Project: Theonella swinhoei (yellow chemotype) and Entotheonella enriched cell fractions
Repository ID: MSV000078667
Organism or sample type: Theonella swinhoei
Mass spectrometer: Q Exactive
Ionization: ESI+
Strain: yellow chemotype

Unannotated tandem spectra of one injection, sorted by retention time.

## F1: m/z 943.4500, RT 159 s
peaks = {90.976: 54, 158.963: 45, 226.949: 100, 227.953: 6, 228.953: 2, 294.936: 4, 362.923: 14, 430.909: 4}

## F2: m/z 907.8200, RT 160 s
peaks = {158.963: 20, 226.950: 100, 227.952: 4, 294.936: 4, 362.923: 16, 430.910: 8}

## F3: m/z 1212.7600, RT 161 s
peaks = {226.950: 100, 242.923: 2, 294.937: 4, 362.923: 59, 430.910: 76, 431.912: 4, 498.896: 26, 566.887: 25, 634.870: 17, 702.856: 8, 770.843: 3, 841.994: 2}

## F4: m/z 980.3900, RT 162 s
peaks = {90.976: 57, 106.950: 16, 158.963: 42, 174.937: 9, 216.921: 5, 226.949: 100, 227.953: 3, 232.894: 3, 242.923: 24, 294.938: 5, 362.922: 18, 378.896: 3, 430.911: 9}

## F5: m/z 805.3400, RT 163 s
peaks = {158.963: 32, 226.949: 100, 227.953: 4, 294.936: 4, 362.923: 24, 363.926: 3, 430.910: 9}

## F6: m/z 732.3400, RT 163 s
peaks = {158.963: 49, 216.921: 25, 218.918: 10, 226.949: 100, 227.953: 4, 294.936: 3, 352.894: 12, 354.891: 5, 362.923: 9, 420.882: 6, 422.878: 2, 430.911: 2}

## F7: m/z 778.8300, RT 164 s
peaks = {158.963: 36, 174.936: 12, 216.921: 25, 218.918: 10, 226.949: 100, 227.953: 4, 232.894: 23, 234.892: 15, 242.923: 34, 243.941: 7, 244.922: 4, 294.936: 3, 352.895: 2, 362.923: 14, 378.897: 3, 430.911: 5}

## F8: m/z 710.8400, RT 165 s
peaks = {98.919: 7, 158.963: 65, 171.786: 5, 174.936: 5, 196.864: 6, 206.892: 21, 208.890: 4, 216.921: 100, 218.918: 31, 226.949: 78, 232.895: 27, 234.892: 10, 242.924: 25, 254.819: 5, 264.850: 8, 392.792: 6, 400.824: 6, 402.823: 5}

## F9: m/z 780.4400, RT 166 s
peaks = {254.821: 63, 256.818: 100, 258.815: 46, 260.812: 8, 270.794: 6, 312.779: 15, 314.776: 33, 316.773: 19, 318.770: 5, 370.738: 16, 372.734: 42, 374.732: 36, 376.729: 15, 428.694: 7, 430.693: 28, 432.690: 28, 434.687: 15, 436.683: 4}

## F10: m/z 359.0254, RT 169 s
peaks = {57.070: 4, 71.086: 7, 73.047: 11, 91.057: 100, 152.000: 5, 181.814: 5, 300.076: 5, 301.035: 5, 313.195: 12, 317.969: 5, 342.995: 7, 344.975: 7, 357.185: 11, 359.026: 19}

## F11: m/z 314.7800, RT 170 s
peaks = {91.057: 24, 138.905: 73, 140.903: 48, 168.067: 10, 196.863: 47, 198.861: 61, 200.858: 7, 225.041: 100, 226.042: 9, 227.019: 12, 227.039: 11, 256.816: 8, 299.059: 25, 313.159: 78}

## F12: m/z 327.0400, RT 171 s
peaks = {91.057: 2, 98.984: 100, 174.991: 13, 176.988: 3, 268.976: 4, 285.006: 3}

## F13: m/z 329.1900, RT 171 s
peaks = {96.922: 4, 98.984: 100, 174.991: 12, 176.987: 4, 268.975: 3, 329.191: 13}

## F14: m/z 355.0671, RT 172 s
peaks = {74.097: 3, 80.948: 4, 91.057: 16, 135.014: 26, 179.003: 100}

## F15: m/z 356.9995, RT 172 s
peaks = {73.047: 4, 80.948: 11, 91.057: 22, 135.014: 29, 179.003: 100, 180.007: 5, 313.196: 3}

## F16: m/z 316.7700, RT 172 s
peaks = {138.905: 19, 140.902: 23, 141.065: 3, 142.899: 5, 164.929: 3, 168.067: 3, 196.863: 9, 198.860: 33, 200.858: 13, 221.220: 2, 227.038: 5, 257.047: 3, 261.043: 15, 283.025: 100, 286.017: 2, 315.078: 28, 315.139: 5, 315.175: 77}

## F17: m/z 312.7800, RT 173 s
peaks = {91.057: 8, 92.045: 8, 132.101: 39, 135.014: 6, 138.906: 84, 140.902: 30, 149.022: 6, 168.068: 8, 179.003: 49, 180.007: 15, 196.863: 75, 198.861: 42, 225.041: 100, 226.040: 17, 239.093: 19, 256.819: 6, 268.975: 5, 299.060: 9}

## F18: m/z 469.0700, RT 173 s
peaks = {176.033: 11, 204.024: 6, 238.755: 6, 278.157: 9, 316.117: 7, 324.333: 8, 328.722: 7, 342.340: 8, 411.068: 12, 425.088: 11, 469.075: 100}

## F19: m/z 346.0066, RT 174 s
peaks = {68.097: 4, 70.065: 21, 80.948: 17, 82.945: 15, 91.057: 20, 94.885: 4, 98.984: 15, 112.099: 100, 115.075: 4, 116.950: 4, 172.028: 4, 186.044: 5, 202.002: 4, 212.023: 5, 217.025: 24, 229.996: 6, 230.033: 5, 261.014: 7}

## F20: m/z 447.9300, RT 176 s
peaks = {132.002: 9, 149.022: 85, 161.205: 8, 272.833: 12, 291.970: 17, 301.990: 22, 345.980: 100, 346.982: 12, 357.099: 85, 389.086: 16}

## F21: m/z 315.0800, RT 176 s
peaks = {91.057: 4, 138.905: 34, 140.902: 31, 164.928: 3, 182.041: 5, 196.864: 25, 198.861: 35, 200.857: 4, 225.041: 40, 226.041: 10, 227.039: 8, 256.818: 2, 257.072: 4, 289.060: 2, 299.058: 4, 313.159: 25, 315.077: 100}

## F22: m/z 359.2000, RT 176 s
peaks = {213.882: 5, 222.180: 4, 284.191: 4, 285.006: 4, 323.021: 4, 357.186: 38, 359.201: 100}

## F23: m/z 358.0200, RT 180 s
peaks = {160.059: 17, 182.060: 22, 226.048: 15, 270.040: 80, 285.008: 16, 312.014: 12, 313.193: 12, 330.025: 10, 341.014: 14, 342.993: 21, 344.973: 14, 358.019: 100}

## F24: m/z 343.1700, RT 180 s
peaks = {57.070: 2, 63.028: 2, 73.047: 18, 74.086: 2, 80.948: 33, 82.945: 13, 90.068: 2, 91.057: 100, 93.054: 4, 98.984: 5, 285.007: 12, 297.165: 10, 299.220: 3, 343.169: 20}

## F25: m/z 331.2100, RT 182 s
peaks = {96.921: 4, 98.984: 100, 116.994: 2, 174.991: 7, 176.987: 8, 329.153: 4, 329.191: 15, 331.206: 30}

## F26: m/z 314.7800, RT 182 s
peaks = {91.057: 19, 92.038: 8, 117.069: 16, 138.905: 34, 140.902: 25, 142.898: 6, 196.863: 29, 198.861: 35, 225.041: 100, 226.043: 18, 227.019: 7, 227.040: 9, 299.060: 17, 313.159: 73}

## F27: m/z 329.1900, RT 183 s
peaks = {98.984: 100, 174.991: 10, 176.988: 5, 329.191: 13}

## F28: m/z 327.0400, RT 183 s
peaks = {98.984: 100, 116.994: 2, 174.991: 15, 176.988: 3, 268.976: 4}

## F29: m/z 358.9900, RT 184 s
peaks = {107.076: 9, 118.978: 10, 147.996: 9, 182.061: 15, 263.044: 14, 270.040: 45, 313.194: 15, 342.994: 21, 344.971: 15, 357.185: 100}

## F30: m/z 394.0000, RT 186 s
peaks = {149.022: 100, 150.025: 30, 151.027: 4, 167.032: 6, 245.035: 3, 263.046: 19, 264.047: 3, 271.014: 3, 289.025: 22, 290.026: 3, 307.035: 4, 315.004: 25, 316.005: 5, 333.014: 19, 334.016: 4, 358.993: 13, 359.994: 4}

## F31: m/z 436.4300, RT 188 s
peaks = {135.151: 4, 149.022: 100, 150.026: 7, 167.032: 13, 175.987: 5, 230.778: 6, 336.981: 11, 338.961: 14, 351.999: 7, 352.978: 7, 362.960: 10, 380.973: 29}

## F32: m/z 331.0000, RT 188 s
peaks = {98.984: 100, 174.991: 9, 176.987: 7, 329.153: 4, 329.190: 15}

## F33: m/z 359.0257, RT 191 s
peaks = {52.998: 6, 57.070: 7, 65.975: 5, 69.894: 5, 70.061: 5, 73.047: 10, 80.948: 34, 82.945: 8, 91.057: 100, 92.037: 38, 275.833: 5, 313.196: 14, 342.995: 6, 344.972: 8, 357.185: 26, 359.025: 31}

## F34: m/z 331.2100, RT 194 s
peaks = {98.984: 100, 174.991: 9, 176.988: 6, 329.154: 3, 329.190: 14, 331.206: 32}

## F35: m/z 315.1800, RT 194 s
peaks = {91.057: 12, 109.072: 6, 117.069: 11, 140.902: 7, 156.109: 7, 170.969: 8, 189.232: 8, 209.004: 7, 213.068: 13, 213.168: 7, 214.073: 8, 225.041: 100, 226.041: 15, 227.019: 13, 227.039: 10, 299.059: 25, 313.159: 76}

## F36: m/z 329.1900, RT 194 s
peaks = {98.984: 100, 116.994: 2, 174.991: 12, 176.988: 5, 329.191: 12}

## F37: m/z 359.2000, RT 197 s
peaks = {114.114: 3, 185.177: 3, 280.133: 3, 313.195: 6, 336.252: 3, 342.995: 3, 344.973: 6, 357.185: 21, 357.222: 4, 359.201: 100}

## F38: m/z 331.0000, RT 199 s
peaks = {98.984: 100, 174.991: 7, 176.988: 6, 329.154: 5, 329.191: 20}

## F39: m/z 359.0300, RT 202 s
peaks = {107.966: 11, 184.050: 10, 285.008: 15, 313.195: 21, 318.186: 12, 343.001: 13, 344.972: 13, 357.185: 100, 357.222: 18, 359.027: 99}

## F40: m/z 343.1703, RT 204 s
peaks = {57.904: 3, 73.047: 21, 80.948: 70, 82.945: 41, 91.057: 100, 92.046: 15, 98.984: 33, 107.966: 15, 110.150: 4, 140.902: 5, 174.990: 4, 285.008: 7, 297.164: 7, 343.169: 36}

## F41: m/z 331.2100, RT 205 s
peaks = {96.921: 2, 98.984: 100, 116.994: 2, 174.991: 8, 176.988: 7, 329.153: 4, 329.190: 17, 331.206: 33}

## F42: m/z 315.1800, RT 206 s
peaks = {91.058: 7, 92.044: 7, 117.069: 14, 138.905: 12, 140.902: 15, 164.929: 9, 196.863: 8, 198.860: 13, 225.041: 72, 226.041: 16, 299.060: 8, 313.159: 100, 313.232: 7}

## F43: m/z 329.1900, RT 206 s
peaks = {98.984: 100, 174.991: 10, 176.988: 5, 329.190: 14}

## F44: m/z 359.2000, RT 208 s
peaks = {103.019: 3, 311.181: 3, 313.196: 11, 357.147: 5, 357.186: 28, 359.201: 100}

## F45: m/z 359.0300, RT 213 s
peaks = {163.906: 9, 209.209: 8, 285.006: 9, 313.198: 11, 342.996: 11, 344.970: 9, 357.184: 100, 359.025: 78}

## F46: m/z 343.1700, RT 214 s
peaks = {73.047: 20, 80.948: 94, 82.945: 46, 91.057: 100, 92.043: 8, 98.984: 30, 107.966: 17, 164.929: 10, 172.981: 5, 200.107: 4, 285.008: 7, 343.169: 47}

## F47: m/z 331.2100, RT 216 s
peaks = {98.984: 100, 174.991: 7, 176.987: 7, 329.153: 3, 329.190: 18, 331.206: 32}

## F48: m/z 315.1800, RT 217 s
peaks = {117.069: 13, 138.905: 34, 140.903: 27, 164.929: 16, 166.095: 8, 196.864: 15, 198.860: 17, 225.040: 93, 226.041: 16, 227.039: 11, 292.008: 8, 312.052: 7, 313.159: 100}

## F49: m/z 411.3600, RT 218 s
peaks = {171.004: 17, 189.014: 27, 301.138: 100, 327.075: 14, 328.078: 4, 369.122: 3}

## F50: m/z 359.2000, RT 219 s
peaks = {138.059: 3, 179.850: 4, 313.195: 6, 344.971: 5, 357.184: 30, 359.200: 100}

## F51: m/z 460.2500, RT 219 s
peaks = {140.903: 13, 149.022: 45, 164.929: 13, 165.923: 6, 167.054: 12, 196.864: 30, 198.861: 66, 200.858: 31, 244.869: 14, 256.818: 25, 257.973: 6, 258.815: 10, 262.927: 6, 344.341: 6, 359.025: 100, 393.293: 11, 399.155: 7, 413.246: 13}

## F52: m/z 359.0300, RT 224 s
peaks = {132.833: 6, 236.100: 7, 285.010: 8, 313.194: 12, 342.992: 8, 344.971: 9, 357.185: 69, 359.026: 100}

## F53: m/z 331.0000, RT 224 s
peaks = {98.984: 100, 174.991: 8, 176.987: 6, 329.154: 3, 329.190: 18}

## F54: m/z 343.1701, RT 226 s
peaks = {73.047: 17, 80.948: 70, 82.945: 39, 91.057: 100, 92.038: 3, 98.984: 16, 107.966: 15, 108.850: 3, 164.929: 5, 191.236: 3, 225.040: 3, 250.906: 3, 268.978: 3, 285.007: 11, 286.007: 4, 297.165: 5, 343.170: 26}

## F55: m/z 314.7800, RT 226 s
peaks = {91.058: 11, 92.038: 12, 107.878: 5, 117.069: 11, 138.905: 37, 140.902: 21, 164.928: 8, 196.863: 31, 198.859: 35, 225.041: 100, 226.042: 27, 227.020: 9, 227.039: 7, 294.904: 5, 299.058: 12, 313.159: 79}

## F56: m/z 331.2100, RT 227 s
peaks = {96.921: 2, 98.984: 100, 116.994: 2, 174.991: 8, 176.988: 5, 329.154: 3, 329.190: 17, 331.206: 35}

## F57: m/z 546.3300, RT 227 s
peaks = {54.957: 4, 62.953: 4, 73.081: 4, 80.948: 100, 82.945: 30, 136.037: 4, 138.906: 20, 157.083: 18, 196.864: 11, 198.860: 8, 207.191: 5, 385.867: 7, 489.260: 5}

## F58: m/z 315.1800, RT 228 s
peaks = {91.057: 12, 92.038: 8, 99.074: 6, 105.880: 6, 117.069: 11, 138.905: 43, 140.902: 37, 196.864: 34, 198.861: 37, 225.041: 100, 226.042: 7, 227.019: 8, 227.039: 13, 256.818: 6, 294.773: 6, 299.060: 11, 313.158: 64}

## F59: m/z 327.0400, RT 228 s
peaks = {98.984: 100, 174.991: 14, 176.988: 3}

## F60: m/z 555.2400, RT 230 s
peaks = {80.948: 100, 82.945: 26, 87.044: 8, 96.921: 8, 138.905: 10, 140.902: 6, 196.863: 27, 198.861: 12, 254.820: 7, 351.683: 7, 380.970: 8, 466.323: 7}

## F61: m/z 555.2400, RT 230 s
peaks = {80.948: 100, 82.945: 33, 87.044: 10, 96.922: 11, 101.059: 10, 115.930: 6, 138.905: 13, 196.864: 23, 198.860: 10, 256.822: 7, 260.815: 7, 287.361: 6, 298.061: 6, 380.974: 7, 425.817: 6, 436.957: 10, 546.068: 6}

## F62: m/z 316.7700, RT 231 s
peaks = {117.069: 4, 138.905: 3, 140.902: 12, 164.928: 12, 196.863: 4, 198.862: 15, 200.858: 3, 227.037: 3, 260.181: 2, 268.888: 2, 283.026: 8, 315.078: 7, 315.144: 4, 315.175: 100}

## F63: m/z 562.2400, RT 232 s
peaks = {80.948: 100, 82.945: 44, 86.868: 6, 96.921: 13, 98.918: 6, 107.966: 12, 138.905: 7, 140.903: 7, 183.132: 5, 196.863: 23, 198.860: 28, 200.856: 8, 311.077: 6}

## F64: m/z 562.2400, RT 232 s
peaks = {80.948: 100, 82.945: 47, 94.078: 7, 96.921: 25, 138.905: 12, 140.902: 10, 196.864: 15, 198.860: 22, 256.817: 8, 259.806: 6}

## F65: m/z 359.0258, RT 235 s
peaks = {69.935: 5, 73.047: 20, 80.948: 50, 82.945: 10, 91.057: 100, 285.009: 6, 311.181: 11, 312.226: 6, 313.196: 11, 342.993: 7, 344.972: 8, 357.185: 21, 359.025: 27}

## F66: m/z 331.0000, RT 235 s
peaks = {98.984: 100, 100.988: 2, 174.990: 8, 176.988: 6, 329.153: 3, 329.190: 15}

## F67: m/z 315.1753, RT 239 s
peaks = {73.047: 8, 76.903: 4, 80.948: 21, 91.057: 26, 117.069: 9, 192.215: 4, 219.939: 4, 220.083: 5, 225.041: 51, 226.042: 8, 227.020: 6, 299.056: 6, 313.159: 26, 315.174: 100}

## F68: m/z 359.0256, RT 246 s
peaks = {73.047: 4, 91.057: 100, 92.044: 8, 149.936: 5, 316.854: 6, 342.995: 6, 359.025: 26}

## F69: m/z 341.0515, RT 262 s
peaks = {57.070: 2, 71.086: 2, 73.047: 19, 91.057: 100, 92.044: 2, 93.036: 3, 98.060: 2, 101.059: 2, 105.072: 3, 147.116: 2, 225.041: 17, 227.020: 2, 231.161: 2, 268.975: 9, 283.878: 2, 285.007: 23, 334.000: 2}

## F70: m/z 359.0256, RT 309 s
peaks = {73.047: 9, 91.057: 100, 92.044: 12, 285.008: 7, 342.995: 6, 343.996: 6, 359.025: 36}

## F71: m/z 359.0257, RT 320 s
peaks = {57.070: 9, 71.086: 7, 73.046: 7, 91.057: 100, 92.045: 29, 193.129: 5, 285.007: 9, 342.991: 8, 359.026: 35}

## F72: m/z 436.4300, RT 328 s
peaks = {149.022: 100, 150.025: 12, 167.032: 16}

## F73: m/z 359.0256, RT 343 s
peaks = {57.070: 7, 71.086: 8, 73.047: 19, 79.896: 5, 91.057: 100, 301.281: 6, 342.991: 8, 344.972: 6, 356.687: 6, 359.026: 26}

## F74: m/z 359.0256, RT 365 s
peaks = {57.070: 9, 57.972: 6, 71.086: 6, 73.047: 27, 91.057: 100, 242.760: 7, 285.006: 10, 342.994: 10, 344.972: 12, 359.025: 42}
